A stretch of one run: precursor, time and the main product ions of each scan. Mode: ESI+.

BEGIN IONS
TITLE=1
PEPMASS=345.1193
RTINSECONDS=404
44.0506 13
62.0630 3
70.0656 29
72.0404 3
81.0378 3
82.0696 3
110.0630 7
127.0894 61
128.0736 7
136.0608 7
155.0876 5
156.0727 20
173.0978 100
185.0821 5
END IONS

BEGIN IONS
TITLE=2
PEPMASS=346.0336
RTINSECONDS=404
70.0656 67
72.0785 40
84.0458 40
98.9862 100
99.0939 53
115.1240 98
127.0894 96
128.0943 40
136.0690 40
173.0997 67
174.0996 67
196.0461 67
214.0572 84
302.0336 53
END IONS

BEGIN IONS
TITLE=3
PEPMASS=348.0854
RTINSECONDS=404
97.0314 6
136.0657 100
END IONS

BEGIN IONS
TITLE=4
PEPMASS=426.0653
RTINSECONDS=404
97.0300 6
136.0657 100
END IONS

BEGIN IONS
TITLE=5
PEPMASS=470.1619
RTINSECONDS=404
97.0300 7
130.0533 7
136.0657 100
162.0259 3
170.0329 3
208.0669 14
226.0750 4
238.0740 9
245.0658 7
256.0906 6
269.0726 4
311.0811 4
386.1275 15
434.1353 8
END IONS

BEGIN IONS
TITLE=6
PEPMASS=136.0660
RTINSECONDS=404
55.0334 2
65.0158 5
67.0313 12
77.0152 2
82.0390 3
92.0281 20
94.0424 6
109.0554 4
119.0396 100
136.0657 40
END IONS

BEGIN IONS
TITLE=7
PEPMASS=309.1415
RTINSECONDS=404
58.9963 12
76.0232 100
77.0263 32
84.0458 54
85.0473 16
116.0199 22
117.0227 26
130.0534 22
131.0570 11
144.0145 11
145.0181 14
162.0295 28
163.0257 21
208.0710 13
END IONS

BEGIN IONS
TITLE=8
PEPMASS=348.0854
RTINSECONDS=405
97.0314 8
119.0381 1
136.0674 100
END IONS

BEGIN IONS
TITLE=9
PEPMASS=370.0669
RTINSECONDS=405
97.0314 5
119.0381 2
120.9702 2
136.0674 100
158.0454 4
250.1077 1
END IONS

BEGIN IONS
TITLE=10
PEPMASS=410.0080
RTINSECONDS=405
120.9748 17
131.1246 8
136.0674 25
158.0524 17
162.1387 8
197.9912 25
216.0047 25
225.9969 100
250.1010 17
294.0130 17
295.9850 17
312.0263 34
322.0125 17
410.0033 58
END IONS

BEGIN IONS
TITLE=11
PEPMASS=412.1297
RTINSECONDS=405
86.0964 6
104.1096 100
125.0020 6
155.0159 5
184.0816 17
216.0894 13
227.9915 5
234.1052 9
245.0659 5
258.1165 17
291.0756 5
320.0837 7
394.1219 7
412.1289 10
END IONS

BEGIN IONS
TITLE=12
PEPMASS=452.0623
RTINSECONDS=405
84.0445 1
86.0964 1
104.1111 5
126.0601 4
136.0657 100
142.0397 2
186.0758 4
248.0649 2
249.1240 5
252.1320 2
291.0804 2
298.9908 2
354.0778 2
452.0677 5
END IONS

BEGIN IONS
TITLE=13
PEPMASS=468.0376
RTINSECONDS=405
97.0300 4
119.0135 6
120.9748 2
136.0657 100
158.0507 12
164.9243 2
235.0070 4
250.1077 3
272.0894 2
348.0792 28
370.0656 16
386.0310 3
450.0948 2
END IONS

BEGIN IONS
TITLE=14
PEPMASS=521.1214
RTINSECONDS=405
136.0641 17
170.0513 10
177.0362 10
184.0130 14
198.0149 10
202.0238 14
243.0504 51
245.0615 62
277.0636 100
318.0703 14
343.0554 14
400.0730 14
418.0933 23
446.0994 14
END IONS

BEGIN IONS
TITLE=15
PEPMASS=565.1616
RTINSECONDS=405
177.0362 14
211.0249 12
231.0532 20
235.0285 8
243.0482 6
258.0623 22
260.0800 17
286.0408 11
290.0359 6
333.0814 12
361.0803 28
436.1142 100
490.1281 74
565.1626 26
END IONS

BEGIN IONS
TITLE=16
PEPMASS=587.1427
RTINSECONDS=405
177.0456 10
211.0269 13
231.0446 13
235.0242 10
258.0645 19
260.0732 33
265.0375 10
286.0479 10
333.0788 20
361.0749 27
436.1142 100
458.1028 30
490.1313 55
565.1559 31
END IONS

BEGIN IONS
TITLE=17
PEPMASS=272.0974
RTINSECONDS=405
67.0405 11
68.0534 11
70.0680 11
75.0351 11
83.0490 11
86.1003 11
93.0475 11
95.0646 43
104.1139 11
123.0596 32
151.0572 100
153.0675 78
169.0686 43
197.0648 67
END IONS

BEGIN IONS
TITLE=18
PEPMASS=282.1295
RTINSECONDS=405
56.0494 26
61.0289 12
69.0343 25
74.0619 100
84.0458 9
85.0279 29
97.0286 15
98.0627 26
102.0564 60
120.0676 91
127.0387 12
140.0735 9
144.0702 9
156.0710 9
END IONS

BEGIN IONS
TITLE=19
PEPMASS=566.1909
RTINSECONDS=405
177.0362 29
211.0290 21
231.0532 20
258.0578 23
259.0724 18
260.0823 16
261.0805 14
286.0408 16
334.0901 17
362.0824 27
436.1142 27
437.1155 100
490.1126 15
491.1243 81
END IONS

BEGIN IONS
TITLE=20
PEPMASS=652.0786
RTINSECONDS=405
106.8999 2
136.0706 2
214.9917 5
249.0597 5
296.9602 7
329.0285 7
346.0501 7
347.0443 5
348.0897 5
369.0282 5
427.0083 100
448.9893 86
540.0234 5
652.0719 25
END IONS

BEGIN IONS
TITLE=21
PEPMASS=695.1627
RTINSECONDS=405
136.0657 22
347.0208 1
348.0818 100
428.0573 2
429.0494 1
525.0887 2
END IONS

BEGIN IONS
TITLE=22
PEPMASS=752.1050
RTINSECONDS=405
136.0674 9
348.0818 100
525.0856 2
654.0400 2
END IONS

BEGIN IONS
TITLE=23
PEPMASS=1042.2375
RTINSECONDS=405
121.9677 6
181.0964 6
192.8616 6
221.0321 6
252.9942 6
281.7549 6
348.0897 100
353.9641 6
411.1652 6
413.1624 6
427.9584 6
695.1656 37
821.0687 12
839.0825 18
END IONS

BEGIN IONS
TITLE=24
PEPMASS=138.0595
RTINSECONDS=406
40.9192 1
41.0407 19
42.0361 12
43.0195 6
53.0427 1
54.0350 1
55.0188 2
67.0439 6
68.0511 16
69.0354 21
78.0361 6
80.0515 3
82.0670 9
96.0483 100
END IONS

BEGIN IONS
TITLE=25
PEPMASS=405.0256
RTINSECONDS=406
41.0371 1
69.0343 3
84.0484 2
97.0300 100
113.0375 2
130.0534 3
176.9988 2
178.9543 2
227.0778 1
END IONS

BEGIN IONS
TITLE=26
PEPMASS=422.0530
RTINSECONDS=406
97.0314 100
113.0360 2
177.0007 1
227.0715 2
END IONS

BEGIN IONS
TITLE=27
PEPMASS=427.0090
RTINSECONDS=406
69.0389 2
97.0328 100
98.0349 6
136.0657 44
137.0725 21
200.9386 13
216.9994 3
227.0757 6
249.0597 6
271.9944 5
296.9700 5
329.0259 7
347.0391 14
386.0365 8
END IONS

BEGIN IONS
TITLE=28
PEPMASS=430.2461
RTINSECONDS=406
84.0871 5
112.0372 4
116.0790 4
129.1047 100
137.0676 5
186.1295 76
244.1735 5
267.1558 5
279.1566 14
297.1662 20
315.1870 9
333.1969 5
370.0603 5
430.2525 13
END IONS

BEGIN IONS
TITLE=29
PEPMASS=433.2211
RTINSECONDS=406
102.0550 8
112.0937 4
116.0714 6
130.0550 4
154.0672 4
158.1019 6
175.1248 19
186.1275 6
241.0891 11
252.1031 6
269.1326 6
287.1543 6
415.1931 8
433.2194 100
END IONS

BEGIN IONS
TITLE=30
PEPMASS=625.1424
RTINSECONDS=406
97.0300 6
138.0598 10
144.0685 2
168.0705 9
186.0815 16
204.0946 100
274.9786 1
292.9897 1
307.0466 1
405.0273 10
END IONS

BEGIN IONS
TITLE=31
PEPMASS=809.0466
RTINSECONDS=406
97.0300 22
227.0757 5
249.0531 5
274.9810 9
292.9946 7
307.0466 7
329.0259 5
372.9723 4
405.0273 100
427.0083 57
484.9894 18
501.0438 8
711.0741 4
809.0482 20
END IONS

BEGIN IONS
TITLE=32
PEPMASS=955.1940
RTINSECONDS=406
136.0641 2
348.0845 100
551.1713 2
752.1084 2
END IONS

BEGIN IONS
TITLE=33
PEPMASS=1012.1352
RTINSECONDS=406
138.0615 3
168.0723 3
186.0815 6
204.0946 100
348.0845 20
405.0244 4
484.9987 2
608.1127 27
752.1045 1
809.0482 78
1012.1351 2
END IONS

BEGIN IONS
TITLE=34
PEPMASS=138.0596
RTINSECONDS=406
41.0407 25
42.0343 10
43.0195 7
54.0371 2
55.0564 3
67.0428 4
68.0499 19
69.0366 20
78.0361 11
80.0502 2
82.0670 8
96.0469 100
97.0342 1
138.0632 1
END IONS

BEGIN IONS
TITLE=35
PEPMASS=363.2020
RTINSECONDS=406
60.0448 70
84.0819 100
96.0469 23
102.0550 16
105.0683 13
129.1079 99
130.0918 35
136.0706 13
147.1174 69
199.1140 13
216.1411 27
234.1546 83
268.1421 13
327.1778 16
END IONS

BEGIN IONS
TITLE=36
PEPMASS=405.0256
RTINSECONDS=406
41.0398 3
69.0343 2
97.0300 100
113.0346 3
227.0736 2
END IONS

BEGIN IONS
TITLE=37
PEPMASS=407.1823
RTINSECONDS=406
81.0365 1
84.0471 10
96.0469 4
97.0314 4
98.0627 5
109.0319 1
126.0570 44
127.0435 3
138.0582 100
144.0685 13
168.0723 31
186.0835 22
204.0966 26
END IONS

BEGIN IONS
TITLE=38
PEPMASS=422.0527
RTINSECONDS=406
97.0314 100
113.0375 2
176.9970 1
227.0736 2
END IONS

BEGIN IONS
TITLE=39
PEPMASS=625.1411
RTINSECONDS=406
97.0314 9
138.0598 9
144.0702 1
168.0705 9
186.0835 20
204.0946 100
274.9810 1
405.0244 8
END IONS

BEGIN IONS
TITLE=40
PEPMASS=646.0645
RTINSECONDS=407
97.0300 5
138.0582 15
144.0719 2
168.0705 8
186.0796 16
204.0926 100
216.9083 2
312.9306 2
399.9691 2
405.0216 9
419.9863 2
442.9793 65
534.0309 3
646.0569 7
END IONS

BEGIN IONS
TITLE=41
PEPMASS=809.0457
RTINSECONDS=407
97.0300 43
177.0007 2
227.0736 3
274.9786 8
292.9994 8
307.0417 8
372.9668 2
405.0216 100
442.9793 5
484.9955 24
501.0532 4
678.9905 2
711.0554 3
809.0362 22
END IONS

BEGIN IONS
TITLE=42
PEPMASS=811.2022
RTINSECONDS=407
97.0328 2
138.0615 5
168.0705 3
186.0835 8
204.0926 100
274.9810 2
307.0417 1
405.0187 14
406.0234 1
407.0350 3
407.1796 8
484.9987 2
608.1093 2
809.0482 3
END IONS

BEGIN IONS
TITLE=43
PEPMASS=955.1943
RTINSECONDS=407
136.0641 1
348.0819 100
551.1746 2
752.1045 3
END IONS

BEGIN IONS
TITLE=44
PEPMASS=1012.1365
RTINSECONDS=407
138.0582 3
168.0705 2
186.0835 3
204.0926 100
348.0871 11
405.0273 5
484.9894 2
608.1161 26
809.0482 71
1012.1262 2
END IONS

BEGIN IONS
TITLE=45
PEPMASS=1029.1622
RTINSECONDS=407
138.0582 2
168.0760 1
186.0815 3
204.0926 53
405.0273 3
485.0017 2
608.1127 32
809.0442 100
1012.1262 14
END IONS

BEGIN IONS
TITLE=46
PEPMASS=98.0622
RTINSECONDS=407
40.0190 69
41.0272 15
42.0371 51
43.0306 17
44.0161 34
44.9017 15
45.9064 15
53.0397 69
54.0351 100
56.9675 34
70.0669 34
80.0679 17
81.0429 34
98.0656 17
END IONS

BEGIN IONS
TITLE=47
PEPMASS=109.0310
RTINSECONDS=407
40.0608 29
40.9184 29
42.0325 33
42.9127 29
47.0118 29
51.0235 29
52.9108 29
53.0397 100
54.0351 33
65.0397 67
77.0079 33
81.0378 33
90.1184 33
95.0510 33
END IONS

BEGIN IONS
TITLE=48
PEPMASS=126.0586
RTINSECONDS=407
41.0371 9
43.0205 9
48.0436 9
53.0418 27
55.0554 9
56.0494 18
57.0035 9
68.0512 18
70.0704 9
80.0515 9
81.0353 18
82.0697 9
84.0485 18
96.0456 100
END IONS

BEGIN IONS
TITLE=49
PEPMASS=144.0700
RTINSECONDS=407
43.0186 25
44.0133 19
53.0418 25
55.0210 37
56.0515 19
68.0489 19
69.0355 100
70.0304 31
71.0123 31
72.0440 19
80.0528 19
81.0366 31
83.0145 31
84.0433 19
END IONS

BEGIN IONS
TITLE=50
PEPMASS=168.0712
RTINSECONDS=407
41.0398 2
43.0195 3
53.0397 4
68.0512 5
69.0355 7
70.0669 2
80.0515 2
81.0353 4
82.0684 2
96.0483 100
98.0628 3
110.0617 2
126.0571 3
138.0600 14
END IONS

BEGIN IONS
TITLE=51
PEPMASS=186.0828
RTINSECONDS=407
43.0195 14
68.0500 9
69.0343 25
70.0657 16
80.0503 15
81.0353 17
84.0472 26
96.0470 100
97.0315 16
98.0642 29
109.0335 20
126.0587 33
138.0600 70
144.0703 28
END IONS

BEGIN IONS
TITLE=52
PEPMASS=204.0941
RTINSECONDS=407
43.0195 6
68.0512 5
69.0355 13
70.0669 5
80.0528 7
81.0353 12
84.0472 26
96.0470 77
97.0315 14
98.0628 24
109.0320 11
126.0587 27
138.0600 100
144.0703 27
END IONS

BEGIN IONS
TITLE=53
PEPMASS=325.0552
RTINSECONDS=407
56.0515 6
69.0355 14
80.0515 8
81.0353 6
84.0446 15
96.0483 72
97.0301 84
98.0628 19
108.0481 4
109.0305 8
114.0590 4
126.0571 29
138.0600 100
144.0703 43
END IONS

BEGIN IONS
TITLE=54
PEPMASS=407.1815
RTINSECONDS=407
60.0448 4
81.0353 2
84.0459 15
96.0483 7
97.0315 4
98.0670 6
109.0320 2
126.0571 63
127.0420 3
138.0600 100
144.0686 25
168.0688 28
186.0836 36
204.0947 40
END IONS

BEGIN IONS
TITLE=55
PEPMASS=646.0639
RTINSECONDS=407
126.0571 6
138.0583 14
144.0686 6
168.0725 5
186.0874 5
204.0968 5
312.9284 12
328.9421 4
399.9610 4
419.9895 6
442.9767 100
460.9833 6
534.0217 6
646.0610 19
END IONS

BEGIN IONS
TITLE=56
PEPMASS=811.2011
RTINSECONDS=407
84.0459 1
97.0301 3
138.0583 8
144.0737 3
168.0761 5
186.0836 9
204.0947 100
210.9843 1
274.9905 1
307.0395 1
405.0191 6
407.1857 8
442.9767 6
608.0959 2
END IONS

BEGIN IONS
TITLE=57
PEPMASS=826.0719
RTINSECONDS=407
97.0315 13
204.0927 4
227.0717 2
274.9835 3
292.9972 4
307.0395 4
325.0589 2
405.0219 85
422.0571 2
484.9929 22
501.0536 4
697.0092 2
711.0635 3
809.0488 100
END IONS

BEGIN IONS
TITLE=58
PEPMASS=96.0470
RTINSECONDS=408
40.9202 10
41.0407 85
42.0343 10
42.9661 5
44.0180 5
45.0742 5
50.0166 14
51.0235 14
66.0352 10
67.0440 19
68.0535 24
69.0367 14
78.0349 38
96.0470 100
END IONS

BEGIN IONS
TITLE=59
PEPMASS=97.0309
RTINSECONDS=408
40.0297 13
41.0407 100
42.0334 40
43.0426 27
46.0436 13
47.9473 27
51.0255 27
52.0191 13
53.0018 13
54.0103 13
55.9127 13
56.0442 13
69.0507 13
70.0340 13
END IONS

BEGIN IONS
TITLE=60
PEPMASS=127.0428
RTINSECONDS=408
41.0389 7
42.0334 7
43.0297 15
51.0225 15
53.0397 52
54.0361 7
55.0189 15
55.9400 7
68.0523 15
81.0353 100
84.0459 15
85.0772 15
97.0537 15
109.0291 30
END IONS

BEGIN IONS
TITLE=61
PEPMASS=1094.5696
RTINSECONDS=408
196.9526 5
204.0887 5
262.0058 2
264.1987 2
268.9277 2
348.0901 5
395.3704 5
691.1185 5
761.3564 7
848.4931 5
848.9639 5
874.4503 5
975.4803 5
1094.5592 100
END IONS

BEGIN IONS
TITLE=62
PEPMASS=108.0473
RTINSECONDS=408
41.0425 43
42.0279 43
43.9453 43
51.0275 43
53.0407 50
54.0361 50
57.0226 43
60.0481 43
78.0411 50
80.0565 100
81.0505 100
89.0277 50
94.0916 50
108.0466 50
END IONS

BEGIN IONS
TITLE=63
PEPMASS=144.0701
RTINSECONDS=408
41.0407 40
43.0195 30
53.0387 66
55.0220 89
68.0488 30
69.0343 100
70.0669 40
71.0514 40
72.0476 30
80.0515 30
81.0366 50
83.0132 40
99.0464 40
144.0720 40
END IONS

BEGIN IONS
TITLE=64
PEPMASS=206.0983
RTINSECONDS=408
43.0186 17
69.0355 17
72.0452 17
80.0540 17
84.0433 27
96.0456 47
97.0301 31
98.0517 44
98.9862 100
126.0586 25
138.0599 39
140.0602 36
144.0686 21
146.0762 21
END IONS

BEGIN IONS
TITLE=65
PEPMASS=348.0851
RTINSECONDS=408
97.0315 6
136.0658 100
END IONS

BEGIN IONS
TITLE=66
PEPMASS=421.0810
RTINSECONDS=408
97.0315 5
119.0366 1
136.0658 100
END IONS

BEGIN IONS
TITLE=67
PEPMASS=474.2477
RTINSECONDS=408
61.0344 18
129.1096 18
136.0625 18
162.0350 18
178.0907 18
185.0937 18
189.7942 18
226.0964 18
246.1607 18
263.1398 18
265.1109 18
298.1532 18
403.1967 37
474.2452 100
END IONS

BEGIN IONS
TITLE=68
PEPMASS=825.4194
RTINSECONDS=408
97.0329 18
191.1383 9
284.6949 9
292.9899 9
307.0418 9
307.8353 9
313.1421 9
325.0537 9
392.3247 9
405.0246 100
412.8885 9
484.9989 36
727.4282 66
809.0326 80
END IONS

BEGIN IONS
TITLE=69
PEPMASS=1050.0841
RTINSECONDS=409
204.0907 2
206.1962 2
221.1388 2
222.8370 2
245.7794 2
253.2246 2
442.9825 9
574.3073 3
646.0858 9
657.3332 3
694.0771 3
809.0326 3
825.4322 9
846.9993 100
END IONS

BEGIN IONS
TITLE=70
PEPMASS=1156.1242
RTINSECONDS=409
136.0658 5
234.1311 2
237.8704 2
241.1874 2
244.0660 2
253.0033 2
275.1419 2
280.8546 2
348.0795 100
396.8947 3
616.4311 3
645.3215 3
752.1049 46
846.9788 9
END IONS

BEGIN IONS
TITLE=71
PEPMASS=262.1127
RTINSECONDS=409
60.0470 5
70.0398 5
71.0751 10
74.0257 10
76.0416 15
84.0498 35
86.1004 15
101.0721 15
114.0424 10
130.0535 35
133.0613 10
142.0381 10
147.0885 10
184.9752 100
END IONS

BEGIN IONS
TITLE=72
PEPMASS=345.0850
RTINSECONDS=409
44.0506 7
56.0515 7
70.0657 5
80.9746 5
98.9876 41
112.0491 7
127.0895 36
136.0691 32
148.0634 7
156.0676 12
173.0980 100
229.0921 7
230.0717 10
247.0987 16
END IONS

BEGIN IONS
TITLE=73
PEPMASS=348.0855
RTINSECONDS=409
97.0315 4
136.0674 100
END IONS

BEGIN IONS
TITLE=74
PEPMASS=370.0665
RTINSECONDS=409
97.0315 3
136.0674 100
158.0472 1
END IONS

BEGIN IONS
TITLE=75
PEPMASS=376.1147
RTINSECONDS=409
60.0470 21
84.0459 14
96.0511 21
97.0301 14
98.0628 14
108.0481 14
109.0320 14
126.0586 66
127.0483 14
138.0599 70
144.0686 100
168.0742 34
186.0816 92
204.0987 51
END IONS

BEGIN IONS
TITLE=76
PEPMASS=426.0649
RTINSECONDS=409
97.0287 12
119.0366 1
136.0658 100
250.1034 1
END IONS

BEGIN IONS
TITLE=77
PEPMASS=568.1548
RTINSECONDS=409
97.0287 10
136.0658 100
177.0438 15
213.0202 10
232.0520 10
259.0522 10
261.0466 10
293.0188 10
306.0920 15
421.0932 15
439.1014 43
493.1074 25
550.1492 15
568.1571 15
END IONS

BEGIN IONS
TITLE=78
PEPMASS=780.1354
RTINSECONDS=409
60.0470 1
97.0329 1
98.0670 1
126.0586 2
138.0599 6
144.0720 5
168.0724 6
186.0835 34
204.0947 100
END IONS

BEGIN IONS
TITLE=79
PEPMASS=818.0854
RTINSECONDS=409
40.9184 6
117.1231 6
127.8686 6
186.0701 6
197.7639 6
204.1007 6
249.0931 6
259.8377 6
308.1115 6
313.9359 6
442.9766 13
615.0083 100
646.0608 32
818.0959 13
END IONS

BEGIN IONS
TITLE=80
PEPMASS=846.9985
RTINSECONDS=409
49.0374 7
86.0991 7
185.1243 7
203.1481 15
261.1329 7
265.2550 7
309.0941 7
323.3204 7
346.1262 7
442.9766 39
615.0153 15
734.9716 15
779.1064 15
846.9870 100
END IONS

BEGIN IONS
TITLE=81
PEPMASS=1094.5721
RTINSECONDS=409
44.9883 8
108.0554 8
187.9613 8
204.9106 8
211.2374 8
239.2553 8
268.1998 8
329.1281 8
375.2259 8
442.9825 8
756.0800 17
846.9952 17
1091.1394 17
1094.5588 100
END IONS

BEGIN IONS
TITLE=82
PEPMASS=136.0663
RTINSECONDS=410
53.0171 2
55.0355 2
65.0146 5
67.0324 6
77.0152 4
82.0441 3
91.0586 2
92.0267 25
94.0437 12
109.0553 7
119.0380 100
136.0673 41
END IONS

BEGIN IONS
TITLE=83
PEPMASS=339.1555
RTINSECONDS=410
60.0425 8
68.0534 8
80.0552 8
81.0276 8
110.0408 15
113.0405 15
119.0364 84
126.0569 15
136.0656 100
138.0598 22
144.0735 15
155.0892 15
167.0843 15
181.0717 30
END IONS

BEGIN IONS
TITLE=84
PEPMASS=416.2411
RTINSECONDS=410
60.0273 3
70.0668 22
71.0880 3
81.0023 3
83.0861 3
85.0991 7
111.0515 7
129.0567 7
175.1246 13
255.1535 13
312.1899 7
398.2141 7
399.2046 10
416.2416 100
END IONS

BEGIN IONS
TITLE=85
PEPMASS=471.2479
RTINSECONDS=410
46.0655 7
120.0444 7
123.0580 11
136.0673 11
172.1100 7
212.0713 7
215.1132 7
227.1179 7
239.0855 7
256.0860 7
384.1581 14
387.1249 11
416.2473 14
471.2501 100
END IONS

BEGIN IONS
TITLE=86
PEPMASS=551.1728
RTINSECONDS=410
42.9660 4
97.0314 4
107.9077 8
136.0656 99
177.0473 4
186.0814 8
204.0864 11
218.0003 8
221.0884 8
243.0480 8
292.3019 8
348.0790 100
387.1111 8
471.2653 11
END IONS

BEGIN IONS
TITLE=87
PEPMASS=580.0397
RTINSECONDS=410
136.0656 47
138.0598 6
197.8961 6
225.9101 6
232.0902 11
312.9403 11
330.9353 11
348.0790 22
350.0115 11
408.0646 22
419.1886 11
466.0081 100
481.8681 11
580.0361 11
END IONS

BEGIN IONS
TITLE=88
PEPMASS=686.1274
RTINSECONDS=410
136.0656 21
232.0924 26
250.1008 5
296.9697 3
314.9773 3
348.0843 4
428.0570 100
444.1067 5
450.0378 18
524.0777 88
542.0891 28
546.0588 6
564.0735 16
664.1382 5
END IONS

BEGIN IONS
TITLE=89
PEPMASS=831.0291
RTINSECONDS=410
74.0183 4
77.8933 4
98.0042 4
133.0336 4
200.9505 4
205.8005 4
250.1075 9
296.9722 9
314.9698 9
427.0167 100
450.0408 100
546.0654 17
564.0735 72
831.0247 21
END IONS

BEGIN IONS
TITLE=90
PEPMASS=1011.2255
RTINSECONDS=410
524.0745 3
542.0891 9
664.1455 100
1011.2270 2
END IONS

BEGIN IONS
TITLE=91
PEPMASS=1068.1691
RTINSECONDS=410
348.0921 1
349.0787 1
428.0541 1
524.0906 3
542.0759 10
662.1188 1
664.1491 100
665.1600 1
744.1278 1
946.1102 2
979.5212 1
1068.1786 12
END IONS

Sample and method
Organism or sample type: Homo sapiens
MS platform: ABI Sciex 6600 TripleTOF
Study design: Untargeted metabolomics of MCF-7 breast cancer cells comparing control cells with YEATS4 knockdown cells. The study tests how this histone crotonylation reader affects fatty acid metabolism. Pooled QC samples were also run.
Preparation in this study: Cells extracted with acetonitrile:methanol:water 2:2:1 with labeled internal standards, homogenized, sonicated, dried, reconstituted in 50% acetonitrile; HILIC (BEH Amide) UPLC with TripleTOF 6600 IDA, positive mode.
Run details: strain: MCF-7; material: breast cancer cells; genotype: wild type; chromatography: Reversed phase; ACQUITY UPLC BEH Amide (100 x 2.1mm,1.7um)
Project: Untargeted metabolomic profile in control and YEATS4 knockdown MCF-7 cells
